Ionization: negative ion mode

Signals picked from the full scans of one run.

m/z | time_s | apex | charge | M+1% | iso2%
590.145 | 2084 | 1.5e4 | 1 | 27 | -
751.302 | 2084 | 1.3e4 | 2 | 88 | -
694.306 | 2084 | 1.1e4 | 2 | 64 | -
963.361 | 2084 | 9.3e3 | 2 | 99 | -
999.353 | 2084 | 7.2e3 | - | - | -
1390.116 | 2084 | 7.2e3 | - | - | -
712.295 | 2084 | 6.9e3 | - | - | -
945.358 | 2084 | 6.8e3 | 2 | 74 | -
1248.560 | 2084 | 6.4e3 | - | - | -
671.303 | 2084 | 6.0e3 | 2 | 97 | -
487.125 | 2084 | 5.4e3 | - | - | -
944.319 | 2084 | 3.5e3 | - | - | -
1325.562 | 2085 | 6.3e3 | - | - | -
681.168 | 2085 | 5.3e3 | - | - | -
845.346 | 2087 | 1.2e4 | 2 | 98 | -
863.346 | 2087 | 1.1e4 | 2 | 102 | -
1433.551 | 2087 | 8.3e3 | 1 | 57 | -
171.708 | 2087 | 7.1e3 | - | - | -
946.367 | 2087 | 7.0e3 | - | - | -
1431.546 | 2087 | 5.8e3 | 1 | 88 | -
668.250 | 2087 | 2.5e3 | - | - | -
1249.561 | 2089 | 6.0e3 | 1 | 60 | -
887.224 | 2089 | 3.8e3 | - | - | -
675.066 | 2091 | 8.8e3 | 1 | 30 | 53
949.248 | 2091 | 5.2e3 | - | - | -
645.078 | 2091 | 4.3e3 | - | - | -
513.041 | 2091 | 3.1e3 | - | - | -
515.039 | 2091 | 3.0e3 | - | - | -
898.347 | 2091 | 2.8e3 | - | - | -
735.090 | 2093 | 2.2e4 | 1 | 40 | 62
547.107 | 2093 | 2.0e4 | 1 | 28 | -
782.225 | 2093 | 1.4e4 | 1 | 45 | -
216.558 | 2093 | 1.3e4 | - | - | -
551.097 | 2093 | 1.2e4 | 1 | 15 | -
864.230 | 2093 | 9.8e3 | 1 | 47 | -
271.061 | 2093 | 9.3e3 | - | - | -
867.237 | 2093 | 8.4e3 | - | - | -
469.091 | 2093 | 7.5e3 | - | - | -
569.089 | 2093 | 6.7e3 | - | - | -
964.870 | 2093 | 6.4e3 | 2 | 65 | -
239.560 | 2093 | 5.6e3 | - | - | -
605.090 | 2093 | 5.3e3 | - | - | -
699.346 | 2093 | 3.9e3 | - | - | -
1327.580 | 2093 | 3.4e3 | - | - | -
850.213 | 2093 | 2.9e3 | - | - | -
257.560 | 2094 | 2.7e4 | 2 | 24 | -
563.073 | 2094 | 7.2e3 | - | - | -
144.372 | 2094 | 5.6e3 | - | - | -
531.112 | 2094 | 4.2e3 | - | - | -
597.044 | 2094 | 4.1e3 | - | - | -
759.068 | 2094 | 4.0e3 | - | - | -
595.046 | 2094 | 3.8e3 | - | - | -
491.073 | 2094 | 2.5e3 | - | - | -
757.071 | 2096 | 6.0e3 | - | - | -
573.080 | 2096 | 3.3e3 | - | - | -
162.954 | 2098 | 5.8e3 | - | - | -
652.296 | 2098 | 3.4e3 | - | - | -
1092.528 | 2099 | 3.6e3 | - | - | -
801.230 | 2101 | 2.3e3 | - | - | -
1152.549 | 2105 | 7.5e3 | 1 | 58 | -
481.136 | 2105 | 2.9e3 | - | - | -
435.130 | 2105 | 2.8e3 | - | - | -
661.310 | 2108 | 1.2e4 | 1 | 38 | -
889.245 | 2108 | 7.7e3 | 1 | 40 | -
615.304 | 2108 | 4.5e3 | - | - | -
729.298 | 2108 | 2.3e3 | - | - | -
965.298 | 2110 | 4.4e3 | 1 | 42 | -
1210.594 | 2110 | 3.1e3 | - | - | -
350.917 | 2110 | 2.4e3 | - | - | -
576.174 | 2112 | 1.6e4 | 1 | 29 | -
1389.624 | 2112 | 1.3e4 | 1 | 72 | -
717.310 | 2112 | 1.3e4 | 2 | 81 | -
611.149 | 2112 | 5.0e3 | 1 | 45 | -
622.180 | 2112 | 4.1e3 | 1 | 32 | -
751.305 | 2112 | 3.4e3 | 2 | 46 | -
839.208 | 2112 | 3.1e3 | 1 | 50 | -
786.832 | 2112 | 2.9e3 | 2 | 86 | -
501.199 | 2112 | 2.4e3 | - | - | -
675.164 | 2112 | 2.1e3 | - | - | -
1343.620 | 2115 | 6.6e3 | - | - | -
1112.511 | 2115 | 4.8e3 | 1 | 61 | -
455.193 | 2115 | 3.9e3 | - | - | -
523.181 | 2115 | 3.7e3 | - | - | -
690.167 | 2115 | 2.5e3 | - | - | -
975.281 | 2115 | 2.4e3 | - | - | -
641.174 | 2117 | 1.8e4 | 1 | 35 | 8
595.168 | 2117 | 1.7e4 | 1 | 28 | -
637.179 | 2117 | 1.5e4 | 1 | 30 | 6
749.157 | 2117 | 9.3e3 | 1 | 33 | -
709.162 | 2117 | 2.8e3 | 1 | 33 | -
917.240 | 2119 | 1.8e4 | 1 | 48 | -
919.255 | 2119 | 1.2e4 | 1 | 51 | -
450.625 | 2119 | 5.2e3 | 2 | 44 | -
937.222 | 2119 | 4.4e3 | 1 | 39 | -
551.273 | 2119 | 3.7e3 | - | - | -
340.586 | 2119 | 2.9e3 | - | - | -
824.258 | 2119 | 2.7e3 | - | - | -
300.419 | 2119 | 2.5e3 | - | - | -
814.229 | 2119 | 2.4e3 | 2 | 81 | -
507.282 | 2119 | 2.2e3 | - | - | -
